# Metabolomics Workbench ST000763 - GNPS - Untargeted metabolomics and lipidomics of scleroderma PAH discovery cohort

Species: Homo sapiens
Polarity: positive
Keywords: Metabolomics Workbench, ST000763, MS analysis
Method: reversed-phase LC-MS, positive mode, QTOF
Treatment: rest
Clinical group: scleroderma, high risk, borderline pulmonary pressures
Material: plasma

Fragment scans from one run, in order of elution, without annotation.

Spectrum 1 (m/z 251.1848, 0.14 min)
<peaks>
251.1858 = 502
233.0426 = 35
209.1889 = 86
209.1379 = 90
209.1075 = 119
205.1225 = 28
205.0912 = 57
205.0794 = 61
192.1061 = 31
191.0693 = 31
177.0548 = 210
168.1534 = 64
168.0784 = 29
167.0854 = 51
167.0498 = 29
154.9339 = 28
150.0638 = 49
149.0562 = 85
149.0224 = 1000
138.0656 = 33
125.0767 = 33
124.0868 = 44
121.0289 = 102
117.0879 = 34
101.1207 = 34
100.1135 = 48
98.9818 = 40
59.0546 = 50
</peaks>

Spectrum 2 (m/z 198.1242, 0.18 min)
<peaks>
181.0769 = 66
181.0593 = 94
180.1060 = 56
157.0099 = 227
156.1096 = 187
156.0699 = 1000
140.1075 = 74
139.1147 = 74
139.0810 = 139
139.0022 = 49
138.0980 = 57
138.0821 = 49
129.0931 = 32
127.0806 = 169
115.0840 = 90
114.0248 = 959
113.0289 = 185
99.0399 = 55
98.9707 = 409
98.0559 = 69
97.0364 = 151
96.9966 = 34
85.0713 = 51
85.0368 = 112
84.0782 = 134
71.9520 = 41
58.0721 = 37
54.9888 = 88
</peaks>

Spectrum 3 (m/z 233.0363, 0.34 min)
<peaks>
138.9881 = 1000
121.0227 = 409
110.9951 = 259
93.0316 = 60
75.0212 = 25
65.0382 = 23
</peaks>

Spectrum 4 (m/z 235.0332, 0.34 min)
<peaks>
235.0336 = 1000
218.1079 = 17
179.1050 = 29
167.0735 = 23
140.9916 = 637
139.9990 = 19
123.0370 = 20
121.0290 = 222
112.9965 = 178
100.1137 = 24
93.0311 = 26
57.0714 = 15
</peaks>

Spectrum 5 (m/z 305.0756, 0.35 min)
<peaks>
305.0737 = 290
287.0908 = 25
259.1420 = 20
219.0382 = 1000
218.0425 = 33
182.0723 = 194
181.0641 = 147
152.0612 = 20
</peaks>

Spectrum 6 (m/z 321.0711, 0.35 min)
<peaks>
321.0705 = 521
235.0337 = 1000
234.0379 = 25
140.9916 = 363
121.0284 = 145
112.9971 = 33
</peaks>

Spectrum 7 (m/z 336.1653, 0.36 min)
<peaks>
336.1608 = 30
319.1191 = 81
319.0731 = 936
301.1070 = 111
286.0254 = 56
273.1120 = 28
258.0336 = 42
254.0291 = 23
233.0365 = 1000
230.0337 = 28
221.0438 = 23
172.0278 = 22
138.9941 = 264
131.0327 = 29
121.0291 = 89
113.0591 = 45
</peaks>

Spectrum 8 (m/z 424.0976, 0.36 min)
<peaks>
383.0987 = 66
383.0220 = 108
382.9993 = 88
366.0953 = 58
366.0392 = 413
364.0400 = 1000
363.0312 = 129
352.1449 = 85
342.0699 = 83
342.0263 = 195
288.0200 = 124
284.9687 = 51
280.0020 = 252
279.0032 = 63
278.0033 = 224
277.0049 = 106
260.1275 = 85
260.0211 = 279
254.0778 = 72
253.0854 = 223
250.1478 = 54
250.1244 = 637
249.1196 = 412
196.0944 = 79
192.0352 = 83
186.9923 = 72
178.0258 = 148
162.0457 = 115
</peaks>

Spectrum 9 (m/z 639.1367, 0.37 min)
<peaks>
579.0928 = 174
556.9150 = 157
556.8501 = 314
540.9398 = 566
540.8786 = 707
474.9020 = 191
474.8508 = 487
464.9568 = 174
458.9352 = 167
458.8765 = 602
456.8778 = 173
442.9030 = 196
392.9042 = 553
376.9327 = 816
360.9580 = 195
316.9172 = 260
300.9491 = 259
294.9291 = 367
294.8738 = 1000
292.8748 = 318
278.9541 = 173
278.9008 = 449
276.9052 = 239
218.9437 = 270
138.9393 = 151
136.9405 = 417
114.8931 = 414
112.8969 = 170
</peaks>

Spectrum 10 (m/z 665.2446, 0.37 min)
<peaks>
665.2386 = 1000
647.2288 = 258
629.2479 = 102
627.2049 = 153
605.2327 = 189
605.0757 = 100
604.9860 = 100
587.2100 = 170
583.0379 = 210
567.0609 = 214
529.2063 = 134
522.9173 = 83
501.0281 = 377
500.8633 = 149
485.0592 = 350
484.8903 = 90
482.9156 = 100
443.1416 = 142
419.0265 = 170
403.0532 = 309
394.9940 = 163
315.1371 = 259
300.9496 = 155
292.8775 = 96
276.9003 = 90
268.9987 = 119
218.9411 = 87
136.9406 = 111
</peaks>

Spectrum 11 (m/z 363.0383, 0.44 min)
<peaks>
363.0383 = 1000
346.0245 = 19
346.0077 = 37
345.2309 = 19
327.2001 = 12
318.9485 = 69
303.1231 = 99
302.1628 = 39
281.1211 = 17
281.0252 = 12
280.9515 = 54
277.0017 = 546
274.9446 = 14
265.1197 = 11
265.0813 = 11
257.1538 = 11
236.9513 = 12
182.9610 = 12
138.9744 = 15
136.9758 = 19
132.0157 = 12
131.0101 = 47
121.0661 = 22
</peaks>

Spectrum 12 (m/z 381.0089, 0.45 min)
<peaks>
381.0092 = 1000
321.1300 = 7
321.0754 = 25
321.0534 = 27
320.9049 = 40
299.0080 = 11
298.9189 = 7
294.9753 = 49
282.1715 = 14
280.1670 = 7
223.1695 = 12
223.1453 = 9
220.8793 = 12
176.8770 = 16
160.9035 = 21
160.1000 = 15
136.9407 = 15
136.0820 = 14
135.0804 = 12
127.0865 = 7
101.1196 = 8
100.1140 = 48
84.0900 = 6
55.0588 = 6
</peaks>

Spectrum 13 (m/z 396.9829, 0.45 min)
<peaks>
396.9845 = 1000
352.8965 = 33
337.1181 = 12
337.0959 = 16
336.9048 = 76
315.0842 = 23
315.0158 = 16
314.9908 = 8
310.9433 = 79
284.9928 = 8
284.9785 = 8
254.9146 = 11
217.9253 = 13
176.8741 = 9
150.9835 = 5
136.9378 = 17
59.0665 = 5
</peaks>

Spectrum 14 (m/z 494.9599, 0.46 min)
<peaks>
494.9638 = 965
459.0808 = 85
453.9963 = 169
450.9641 = 168
450.9361 = 189
437.1198 = 166
435.1578 = 327
435.0772 = 83
432.8280 = 82
413.1412 = 322
413.0967 = 80
412.8874 = 362
396.9812 = 1000
375.0616 = 153
370.7920 = 38
352.8991 = 37
319.0751 = 621
294.9207 = 68
287.0205 = 101
233.0317 = 324
215.1278 = 58
136.9809 = 69
94.9318 = 164
</peaks>

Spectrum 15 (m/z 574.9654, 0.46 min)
<peaks>
574.9738 = 134
557.3882 = 88
515.0097 = 42
514.9200 = 42
492.9566 = 279
476.9942 = 173
455.0179 = 60
454.9981 = 99
454.9742 = 40
425.1375 = 1000
399.0528 = 74
394.9909 = 200
394.9803 = 139
379.0089 = 27
319.1002 = 75
160.9041 = 53
136.9380 = 33
</peaks>

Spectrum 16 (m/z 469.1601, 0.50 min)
<peaks>
469.1595 = 1000
452.1747 = 152
451.1304 = 27
434.1668 = 8
410.1506 = 11
409.1610 = 273
331.1474 = 44
283.1664 = 9
265.1682 = 12
257.2315 = 9
245.0379 = 9
165.0276 = 9
133.0849 = 16
83.0576 = 7
</peaks>

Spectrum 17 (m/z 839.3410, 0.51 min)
<peaks>
839.3377 = 151
453.1662 = 1000
425.1349 = 470
</peaks>

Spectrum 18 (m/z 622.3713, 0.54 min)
<peaks>
622.3757 = 1000
551.3810 = 41
455.1751 = 37
453.1736 = 55
438.2011 = 73
437.2125 = 18
437.1907 = 176
432.2365 = 63
426.1349 = 18
409.1679 = 35
404.2065 = 35
387.2052 = 26
387.1886 = 67
219.1739 = 682
208.1641 = 44
208.1417 = 31
208.1320 = 94
208.1050 = 44
207.1512 = 19
203.1778 = 25
203.1456 = 25
</peaks>

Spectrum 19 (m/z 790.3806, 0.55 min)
<peaks>
790.3815 = 280
453.1670 = 35
404.2065 = 556
387.1800 = 1000
369.1713 = 24
281.1057 = 26
267.1215 = 71
121.0642 = 28
105.0705 = 55
</peaks>

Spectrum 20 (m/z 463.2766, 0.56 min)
<peaks>
463.2746 = 1000
446.1191 = 13
445.3220 = 39
428.1817 = 17
427.3287 = 34
418.2175 = 249
417.3371 = 17
417.2171 = 45
409.3179 = 17
399.3170 = 8
380.2324 = 12
317.2059 = 7
298.1209 = 7
297.1254 = 28
284.1427 = 14
283.1693 = 5
283.1463 = 7
215.1440 = 6
137.0871 = 19
136.0840 = 19
135.0779 = 26
121.0911 = 16
120.0868 = 94
119.0869 = 71
108.0900 = 6
</peaks>

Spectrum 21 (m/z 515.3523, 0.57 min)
<peaks>
513.6819 = 62
416.2149 = 970
415.2117 = 226
304.1255 = 24
282.1411 = 63
281.1374 = 68
136.0840 = 41
135.0806 = 107
120.0891 = 200
119.0858 = 470
101.1143 = 477
100.1133 = 1000
84.0898 = 28
83.0871 = 109
55.0579 = 37
</peaks>

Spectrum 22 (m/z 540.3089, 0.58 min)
<peaks>
540.3096 = 1000
523.3919 = 33
523.3564 = 151
523.2109 = 27
522.3808 = 33
505.3888 = 64
505.3571 = 183
487.3536 = 52
487.3336 = 63
469.3323 = 31
455.1720 = 41
441.2043 = 70
431.2135 = 49
430.1942 = 20
391.2551 = 71
351.2472 = 18
283.1950 = 24
263.1658 = 45
237.1629 = 37
184.0692 = 32
151.0722 = 18
150.0656 = 29
135.0784 = 64
126.1049 = 121
125.1055 = 24
125.0923 = 24
119.0867 = 82
100.1139 = 82
</peaks>

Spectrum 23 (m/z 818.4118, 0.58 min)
<peaks>
818.4122 = 267
432.2382 = 475
415.2117 = 1000
404.2079 = 165
387.1803 = 281
281.1380 = 51
267.1227 = 21
135.0805 = 31
119.0860 = 114
</peaks>

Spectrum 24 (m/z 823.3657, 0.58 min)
<peaks>
823.3650 = 279
437.1928 = 1000
409.1613 = 254
</peaks>

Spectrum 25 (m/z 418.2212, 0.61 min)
<peaks>
418.2180 = 1000
401.2155 = 16
401.1904 = 79
383.2200 = 22
327.1583 = 29
296.1235 = 12
284.1507 = 18
283.1332 = 17
282.1383 = 17
280.1145 = 12
267.1184 = 12
256.9701 = 16
251.1378 = 14
249.1133 = 14
149.0750 = 12
147.0595 = 27
137.0888 = 22
136.0847 = 47
135.0774 = 54
122.0959 = 15
121.0925 = 130
120.0897 = 414
119.0862 = 403
117.0698 = 9
107.0882 = 16
105.0732 = 13
91.0558 = 16
69.0338 = 10
</peaks>

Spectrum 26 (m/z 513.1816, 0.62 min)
<peaks>
513.1771 = 1000
496.3748 = 6
453.1582 = 252
379.1051 = 32
319.0865 = 31
289.0774 = 7
277.0788 = 16
275.0597 = 12
259.0642 = 32
247.0653 = 8
245.0299 = 7
233.0484 = 27
229.0541 = 13
217.0522 = 8
215.0388 = 20
191.0359 = 5
185.0124 = 27
152.9890 = 6
124.9908 = 42
99.0926 = 34
98.9771 = 8
58.0689 = 10
</peaks>

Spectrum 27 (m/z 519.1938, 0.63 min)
<peaks>
519.1949 = 192
459.1676 = 41
437.1917 = 1000
343.1154 = 63
</peaks>

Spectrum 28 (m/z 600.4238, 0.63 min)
<peaks>
600.4263 = 1000
583.4287 = 20
583.3657 = 27
555.3779 = 26
437.1864 = 29
415.2538 = 137
415.2113 = 46
371.2219 = 22
186.2234 = 105
186.1592 = 240
186.1237 = 61
186.1100 = 8
185.1702 = 11
184.1833 = 19
177.1089 = 21
169.1967 = 15
133.0866 = 29
99.1202 = 14
89.0614 = 19
85.1047 = 10
71.0878 = 9
</peaks>

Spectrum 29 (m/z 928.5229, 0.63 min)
<peaks>
868.3616 = 51
514.3145 = 1000
514.1791 = 139
513.1775 = 130
415.2094 = 72
</peaks>

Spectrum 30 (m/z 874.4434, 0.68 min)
<peaks>
874.4473 = 66
460.2687 = 1000
443.2061 = 111
432.2357 = 33
415.2113 = 343
119.0860 = 54
</peaks>

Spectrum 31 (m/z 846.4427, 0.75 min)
<peaks>
846.4390 = 116
432.2373 = 259
415.2102 = 1000
397.2014 = 29
295.1182 = 25
281.1385 = 95
135.0808 = 39
119.0861 = 109
</peaks>

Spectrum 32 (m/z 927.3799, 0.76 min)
<peaks>
927.3818 = 637
867.3591 = 552
513.1783 = 1000
453.1559 = 203
379.1060 = 21
</peaks>

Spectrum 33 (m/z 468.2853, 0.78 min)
<peaks>
468.2871 = 1000
451.3516 = 27
451.3299 = 7
451.1665 = 81
450.3560 = 6
433.3470 = 10
433.3258 = 23
433.1577 = 8
432.3605 = 6
415.3186 = 23
405.3441 = 10
395.0986 = 23
387.3264 = 16
387.1899 = 15
369.1884 = 15
331.1409 = 13
313.1171 = 13
283.1736 = 25
257.2160 = 7
239.1479 = 13
177.1191 = 6
133.0844 = 10
100.1137 = 281
89.0613 = 6
83.0871 = 24
</peaks>

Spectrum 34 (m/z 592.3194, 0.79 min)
<peaks>
592.3141 = 1000
575.3253 = 7
512.4150 = 6
493.2113 = 117
451.1619 = 174
437.2010 = 7
433.1553 = 33
415.2216 = 5
395.1002 = 31
387.1924 = 20
377.0854 = 5
331.1300 = 19
178.1250 = 12
100.1134 = 37
88.1140 = 19
88.0777 = 5
</peaks>

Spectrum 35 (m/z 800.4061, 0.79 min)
<peaks>
800.4108 = 257
783.3901 = 27
432.2362 = 213
415.2115 = 1000
386.2097 = 354
369.1819 = 653
313.1200 = 136
281.1390 = 60
135.0821 = 26
119.0866 = 101
</peaks>

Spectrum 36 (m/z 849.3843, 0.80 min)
<peaks>
849.3829 = 326
642.2861 = 43
641.7845 = 22
453.1655 = 36
437.1934 = 663
435.2476 = 125
435.1707 = 1000
434.2442 = 185
433.2412 = 203
432.2354 = 92
418.2200 = 384
417.2180 = 856
416.2135 = 875
415.2103 = 372
283.1443 = 35
282.1409 = 56
281.1406 = 48
135.0811 = 36
120.0888 = 70
119.0863 = 137
</peaks>

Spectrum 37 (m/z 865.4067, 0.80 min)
<peaks>
865.4088 = 339
453.1638 = 131
451.2069 = 1000
451.1518 = 73
437.1935 = 197
</peaks>

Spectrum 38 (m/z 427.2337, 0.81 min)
<peaks>
427.2365 = 1000
410.3402 = 17
410.3163 = 25
409.2916 = 6
391.3383 = 16
391.3187 = 5
373.3105 = 66
284.1857 = 19
283.1695 = 14
265.1768 = 13
223.1665 = 12
177.1045 = 7
131.0884 = 6
119.0870 = 12
117.0717 = 6
101.1192 = 8
101.1095 = 11
100.1159 = 50
83.0876 = 8
59.0636 = 214
</peaks>

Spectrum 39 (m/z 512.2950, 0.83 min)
<peaks>
512.3001 = 1000
495.3852 = 29
495.2203 = 91
477.3651 = 22
454.1704 = 27
453.1665 = 118
452.1688 = 45
415.2149 = 70
413.1964 = 61
397.1058 = 20
396.1026 = 20
351.1341 = 18
333.1381 = 25
332.1360 = 23
327.2139 = 24
327.2000 = 45
283.1765 = 65
279.1234 = 39
239.1521 = 17
177.1153 = 17
143.1544 = 33
133.0854 = 24
133.0662 = 33
119.0874 = 39
100.1133 = 172
98.0981 = 42
97.0785 = 24
83.0867 = 22
</peaks>

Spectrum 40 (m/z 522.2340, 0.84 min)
<peaks>
522.2394 = 203
505.2172 = 105
449.1484 = 1000
437.1912 = 47
393.0853 = 396
337.0255 = 98
260.9900 = 54
</peaks>

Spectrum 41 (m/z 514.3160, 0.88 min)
<peaks>
514.3157 = 1000
512.6794 = 22
415.2126 = 730
397.2029 = 20
303.1247 = 16
295.1200 = 23
281.1387 = 90
135.0810 = 101
119.0867 = 384
100.1140 = 774
83.0880 = 84
55.0585 = 25
</peaks>

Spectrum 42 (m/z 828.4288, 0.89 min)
<peaks>
828.4393 = 467
460.2700 = 132
444.2614 = 25
438.1939 = 27
432.2387 = 154
415.2107 = 392
414.2276 = 1000
397.2010 = 921
281.1314 = 36
263.1288 = 161
247.1335 = 32
199.1156 = 23
135.0836 = 22
119.0867 = 164
</peaks>

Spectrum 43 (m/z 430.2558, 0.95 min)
<peaks>
430.2589 = 1000
413.1976 = 130
395.1817 = 21
385.2010 = 193
283.0683 = 19
279.1269 = 66
263.1302 = 30
251.1275 = 816
235.1342 = 23
199.1126 = 22
133.1020 = 37
133.0653 = 740
120.0908 = 20
119.0876 = 56
105.0693 = 41
100.1120 = 36
88.1118 = 97
88.0775 = 38
</peaks>

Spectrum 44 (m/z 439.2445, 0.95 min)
<peaks>
422.3415 = 69
421.3214 = 77
403.3193 = 146
397.2008 = 50
385.3034 = 131
379.1931 = 49
375.3134 = 48
367.2791 = 32
361.3189 = 48
304.1256 = 87
277.1053 = 42
263.1979 = 27
263.1351 = 81
263.1232 = 81
261.1089 = 587
240.1438 = 65
223.1673 = 50
214.9601 = 73
214.9497 = 49
135.0837 = 39
133.0642 = 179
119.0866 = 1000
117.0860 = 27
111.0432 = 105
105.0719 = 43
100.1100 = 46
91.0548 = 36
59.0624 = 29
</peaks>

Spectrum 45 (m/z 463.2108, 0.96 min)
<peaks>
463.2100 = 1000
446.1092 = 19
445.3431 = 32
445.3229 = 32
433.1846 = 145
428.3191 = 40
427.3248 = 47
422.2106 = 36
422.1774 = 87
418.2248 = 22
418.2063 = 14
404.1493 = 18
403.2279 = 15
403.2050 = 28
403.1403 = 29
401.3479 = 14
380.1929 = 29
337.2098 = 13
319.2356 = 13
295.2187 = 12
257.0379 = 24
227.0189 = 19
147.0205 = 17
135.0878 = 12
120.0890 = 28
119.0840 = 16
100.1132 = 12
59.0635 = 107
</peaks>

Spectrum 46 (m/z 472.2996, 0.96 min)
<peaks>
470.7878 = 40
455.3640 = 64
455.3326 = 70
455.3080 = 39
437.3471 = 87
437.2307 = 102
427.2096 = 534
419.3513 = 73
412.2462 = 37
412.1795 = 35
401.3399 = 78
385.1964 = 67
371.1954 = 71
321.2422 = 44
321.1606 = 50
311.1833 = 52
303.1616 = 192
277.2154 = 40
269.2058 = 54
251.1265 = 355
153.0902 = 64
133.0648 = 286
119.0856 = 227
100.1135 = 66
88.1135 = 756
88.0769 = 1000
74.0983 = 179
59.0635 = 50
</peaks>

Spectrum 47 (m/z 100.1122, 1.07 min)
<peaks>
100.1143 = 652
83.0876 = 739
55.0576 = 1000
53.0414 = 41
</peaks>

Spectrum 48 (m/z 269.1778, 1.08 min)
<peaks>
269.1755 = 536
213.1133 = 279
212.1124 = 107
211.1031 = 34
209.1194 = 27
157.0518 = 215
156.0505 = 82
155.0452 = 102
100.9880 = 1000
99.9902 = 45
98.9842 = 831
95.0903 = 22
82.9792 = 44
80.9737 = 58
</peaks>

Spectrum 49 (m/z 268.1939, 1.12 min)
<peaks>
212.1131 = 125
211.1088 = 64
156.0501 = 69
155.0468 = 123
98.9848 = 1000
80.9749 = 48
</peaks>

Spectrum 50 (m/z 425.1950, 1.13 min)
<peaks>
425.1942 = 30
383.1468 = 70
379.2279 = 51
366.1427 = 57
365.1416 = 1000
326.3002 = 34
326.2091 = 27
325.2823 = 39
309.0800 = 325
291.1609 = 108
267.1788 = 24
253.0154 = 342
249.0594 = 154
233.1146 = 31
211.0088 = 22
196.9515 = 398
192.9940 = 142
187.1153 = 103
177.1264 = 45
159.1483 = 24
159.1152 = 133
159.0922 = 26
157.0992 = 55
145.1019 = 23
136.9306 = 369
133.0639 = 207
99.0438 = 28
</peaks>

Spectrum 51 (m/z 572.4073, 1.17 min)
<peaks>
555.4179 = 159
537.4412 = 30
519.3933 = 20
513.1739 = 43
452.2457 = 65
417.2171 = 21
416.2020 = 48
306.2418 = 912
305.1229 = 40
274.2688 = 28
239.1637 = 32
219.1729 = 1000
184.0722 = 341
101.1168 = 29
100.1126 = 32
88.0772 = 28
</peaks>
